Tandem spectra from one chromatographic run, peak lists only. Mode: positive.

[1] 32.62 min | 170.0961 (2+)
msms = {59.061: 2, 68.049: 2, 70.065: 4, 92.049: 10, 93.057: 7, 111.092: 27, 112.076: 1, 170.096: 100, 175.972: 1}

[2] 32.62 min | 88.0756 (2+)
msms = {56.050: 1, 60.045: 3, 70.065: 31, 71.049: 2, 71.068: 2, 72.998: 3, 76.515: 1, 88.076: 100}

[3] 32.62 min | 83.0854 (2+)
msms = {53.002: 3, 53.039: 3, 55.055: 100, 56.050: 19, 83.085: 6}

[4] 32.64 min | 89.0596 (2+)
msms = {52.633: 3, 58.029: 28, 71.068: 3, 72.044: 13, 72.081: 30, 79.419: 2, 89.060: 100, 94.628: 3, 99.377: 3, 103.803: 3, 106.676: 3, 107.916: 3}

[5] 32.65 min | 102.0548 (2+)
msms = {56.050: 100, 57.070: 5, 58.073: 4, 60.045: 8, 74.060: 4, 84.044: 29, 102.055: 21}

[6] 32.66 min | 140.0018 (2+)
msms = {56.965: 17, 98.975: 100, 116.986: 92, 134.996: 51, 153.007: 5}

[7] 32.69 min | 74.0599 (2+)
msms = {56.050: 16, 57.034: 34, 74.060: 100}

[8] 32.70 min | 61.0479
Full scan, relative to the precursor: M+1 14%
msms = {61.042: 18, 61.048: 100}

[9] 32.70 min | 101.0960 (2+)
msms = {53.003: 5, 55.055: 31, 56.050: 12, 57.070: 100, 58.065: 2, 59.049: 9, 59.061: 56, 60.045: 15, 72.081: 5, 83.049: 3, 83.060: 2, 84.044: 4, 119.019: 46}

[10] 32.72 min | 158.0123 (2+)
msms = {56.965: 6, 98.975: 100, 116.002: 2, 116.972: 17, 116.986: 94, 134.996: 51, 152.969: 6, 153.007: 6}

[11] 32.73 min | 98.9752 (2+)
msms = {56.965: 100, 57.045: 2, 71.049: 3, 98.975: 46, 116.986: 42}

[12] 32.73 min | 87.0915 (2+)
msms = {53.039: 2, 59.049: 4, 59.061: 4, 70.065: 61, 87.092: 100}

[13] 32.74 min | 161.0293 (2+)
msms = {87.044: 8, 101.008: 16, 119.019: 100, 120.019: 3, 133.065: 2, 137.029: 35, 143.035: 7, 161.030: 5, 179.040: 7, 179.057: 3}

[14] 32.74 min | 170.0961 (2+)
msms = {59.061: 2, 68.050: 3, 70.065: 5, 92.049: 8, 93.057: 9, 111.092: 29, 112.076: 1, 170.096: 100, 175.972: 1}

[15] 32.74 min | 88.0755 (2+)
msms = {53.039: 1, 56.050: 1, 60.045: 2, 70.065: 32, 71.049: 2, 71.068: 3, 72.998: 3, 88.076: 100}

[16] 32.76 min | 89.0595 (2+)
msms = {55.055: 3, 55.607: 3, 56.878: 3, 58.029: 16, 63.719: 3, 69.232: 3, 72.044: 12, 72.081: 27, 73.581: 3, 89.060: 100}

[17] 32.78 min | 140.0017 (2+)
msms = {56.965: 14, 98.975: 100, 116.986: 95, 134.996: 51, 153.007: 8}

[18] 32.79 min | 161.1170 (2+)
msms = {87.044: 7, 101.008: 16, 119.019: 100, 120.019: 4, 133.065: 3, 137.029: 35, 143.035: 7, 179.040: 7, 179.057: 2}

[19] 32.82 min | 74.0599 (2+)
msms = {56.050: 16, 57.034: 31, 59.037: 2, 74.060: 100}

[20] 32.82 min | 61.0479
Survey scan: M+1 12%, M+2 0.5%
msms = {61.042: 17, 61.048: 100}

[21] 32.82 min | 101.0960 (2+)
msms = {53.003: 7, 55.055: 30, 56.050: 10, 57.070: 100, 58.065: 3, 59.049: 7, 59.061: 48, 60.045: 13, 72.081: 8, 83.049: 3, 83.060: 3, 84.044: 4, 119.019: 42}

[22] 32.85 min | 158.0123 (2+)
msms = {56.965: 8, 98.975: 100, 116.002: 2, 116.972: 15, 116.986: 94, 134.996: 53, 152.969: 6, 153.007: 6}

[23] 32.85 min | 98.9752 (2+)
msms = {56.965: 100, 57.045: 3, 71.049: 3, 98.975: 50, 116.986: 42}

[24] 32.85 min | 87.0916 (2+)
msms = {53.039: 1, 59.049: 3, 59.061: 4, 70.065: 59, 87.092: 100}

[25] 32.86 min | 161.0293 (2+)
msms = {87.044: 8, 101.008: 13, 119.019: 100, 120.019: 3, 133.065: 4, 137.029: 36, 143.035: 8, 161.030: 5, 179.040: 7, 179.057: 3}

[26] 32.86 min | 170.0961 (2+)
msms = {59.061: 2, 68.050: 2, 70.065: 3, 92.049: 8, 93.057: 8, 111.092: 28, 170.096: 100, 175.972: 1}

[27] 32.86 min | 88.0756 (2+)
msms = {60.045: 2, 70.065: 32, 71.049: 2, 71.069: 3, 72.998: 3, 88.076: 100}

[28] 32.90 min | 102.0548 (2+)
msms = {56.050: 100, 57.070: 4, 58.073: 4, 60.045: 8, 74.060: 4, 84.044: 27, 102.055: 19}

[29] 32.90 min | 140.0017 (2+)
msms = {56.965: 17, 98.975: 100, 116.986: 94, 134.996: 54, 153.007: 5}

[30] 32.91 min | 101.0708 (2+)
msms = {53.003: 7, 55.055: 29, 56.050: 9, 57.070: 100, 59.049: 7, 59.061: 52, 60.045: 10, 72.081: 5, 83.049: 2, 83.060: 2, 84.044: 4, 101.071: 12, 119.019: 38}

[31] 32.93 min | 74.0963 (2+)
msms = {56.050: 6, 57.034: 11, 74.096: 100}

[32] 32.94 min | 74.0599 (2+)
msms = {56.050: 17, 57.034: 31, 74.060: 100}

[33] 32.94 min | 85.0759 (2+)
msms = {57.034: 2, 57.053: 2, 57.070: 5, 58.065: 17, 60.137: 2, 67.054: 12, 68.050: 41, 85.076: 100}

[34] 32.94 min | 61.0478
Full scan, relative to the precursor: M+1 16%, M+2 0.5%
msms = {61.042: 18, 61.048: 100}

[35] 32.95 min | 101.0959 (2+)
msms = {53.003: 8, 55.055: 33, 56.050: 10, 57.070: 100, 58.065: 2, 59.049: 7, 59.061: 49, 60.045: 12, 72.081: 5, 83.049: 2, 84.044: 3, 119.019: 44}

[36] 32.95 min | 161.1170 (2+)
msms = {87.044: 9, 101.008: 15, 119.019: 100, 120.019: 3, 133.065: 4, 137.029: 33, 143.035: 6, 179.040: 6, 179.057: 3}

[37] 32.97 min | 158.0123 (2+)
msms = {56.965: 7, 98.975: 100, 116.972: 16, 116.986: 88, 134.996: 52, 152.969: 6, 153.007: 6}

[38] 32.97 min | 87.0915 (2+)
msms = {59.049: 3, 59.061: 5, 69.033: 1, 70.065: 62, 87.092: 100}

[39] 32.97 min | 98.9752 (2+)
msms = {56.965: 100, 57.045: 3, 71.049: 3, 98.975: 51, 116.986: 44}

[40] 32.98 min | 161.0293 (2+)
msms = {87.044: 7, 101.008: 14, 119.019: 100, 120.019: 3, 133.065: 3, 137.029: 32, 143.035: 8, 161.030: 6, 179.040: 7, 179.057: 2}

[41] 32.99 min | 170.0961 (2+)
msms = {59.061: 2, 68.050: 2, 70.065: 5, 92.049: 9, 93.057: 8, 111.092: 29, 112.076: 2, 170.096: 100, 175.972: 2}

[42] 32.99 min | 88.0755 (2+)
msms = {56.050: 1, 60.045: 2, 70.065: 32, 71.049: 2, 71.068: 3, 72.998: 3, 88.076: 100}

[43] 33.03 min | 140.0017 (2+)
msms = {56.965: 14, 98.975: 100, 116.986: 90, 134.996: 50, 153.007: 7}

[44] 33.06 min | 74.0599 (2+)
msms = {56.050: 15, 57.034: 30, 59.037: 1, 74.060: 100}

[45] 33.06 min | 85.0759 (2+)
msms = {53.002: 1, 57.034: 1, 57.070: 2, 58.065: 13, 58.573: 1, 65.039: 3, 65.135: 2, 65.716: 2, 67.054: 12, 68.050: 32, 70.751: 2, 85.076: 100, 98.359: 2}

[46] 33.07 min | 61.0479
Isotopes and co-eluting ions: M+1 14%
msms = {61.042: 16, 61.048: 100}

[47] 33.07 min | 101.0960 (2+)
msms = {53.003: 7, 55.055: 38, 56.050: 10, 57.070: 100, 59.049: 8, 59.061: 53, 60.045: 13, 72.081: 6, 83.049: 4, 83.060: 4, 84.044: 3, 119.019: 43}

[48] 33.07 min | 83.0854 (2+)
msms = {53.039: 4, 55.055: 100, 56.050: 18, 83.085: 8}

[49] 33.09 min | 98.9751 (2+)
msms = {56.965: 100, 57.045: 3, 71.049: 2, 98.975: 45, 116.986: 41}

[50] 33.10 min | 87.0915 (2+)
msms = {59.049: 2, 59.061: 4, 69.034: 1, 70.065: 58, 87.092: 100}

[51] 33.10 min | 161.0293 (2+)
msms = {87.044: 7, 101.008: 15, 119.019: 100, 120.020: 4, 133.065: 4, 137.029: 35, 143.035: 6, 161.030: 5, 179.040: 7, 179.057: 3}

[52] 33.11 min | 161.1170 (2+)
msms = {87.044: 7, 101.008: 15, 119.019: 100, 120.019: 3, 133.065: 3, 137.029: 32, 143.035: 8, 179.040: 6, 179.056: 3}

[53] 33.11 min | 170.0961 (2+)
msms = {59.061: 2, 68.050: 2, 70.065: 3, 92.049: 9, 93.057: 8, 111.092: 27, 112.075: 1, 170.096: 100, 175.971: 1}

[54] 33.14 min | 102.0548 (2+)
msms = {56.050: 100, 57.070: 4, 58.073: 4, 60.045: 8, 74.060: 4, 84.044: 25, 102.055: 20}

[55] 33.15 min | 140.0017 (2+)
msms = {56.965: 15, 98.975: 100, 116.986: 88, 134.996: 47, 153.007: 7}

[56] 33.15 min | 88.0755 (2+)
msms = {56.050: 1, 60.045: 2, 70.065: 33, 71.049: 2, 71.068: 1, 72.998: 4, 76.515: 1, 88.076: 100}

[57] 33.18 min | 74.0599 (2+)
msms = {56.050: 16, 57.034: 30, 74.060: 100}

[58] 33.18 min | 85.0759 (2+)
msms = {54.446: 2, 57.034: 3, 57.070: 2, 57.272: 2, 57.571: 2, 57.814: 2, 58.065: 18, 65.039: 3, 67.054: 10, 68.050: 33, 81.267: 2, 82.332: 2, 85.076: 100, 90.429: 2, 96.764: 2, 98.504: 2}

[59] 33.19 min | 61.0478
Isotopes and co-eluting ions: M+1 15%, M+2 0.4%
msms = {61.042: 17, 61.048: 100}

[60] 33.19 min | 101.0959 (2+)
msms = {53.003: 6, 55.055: 34, 56.050: 7, 57.070: 100, 59.049: 7, 59.061: 48, 60.045: 12, 72.081: 5, 83.049: 3, 84.044: 4, 119.019: 39}

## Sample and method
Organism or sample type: Mus musculus
Mass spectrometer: Thermo Exactive Plus Orbitrap
Method: HILIC, positive mode
Time: 9 h
Treatment: cystine starvation plus LPS
Material: bone marrow-derived macrophages
Genotype: wild type
Run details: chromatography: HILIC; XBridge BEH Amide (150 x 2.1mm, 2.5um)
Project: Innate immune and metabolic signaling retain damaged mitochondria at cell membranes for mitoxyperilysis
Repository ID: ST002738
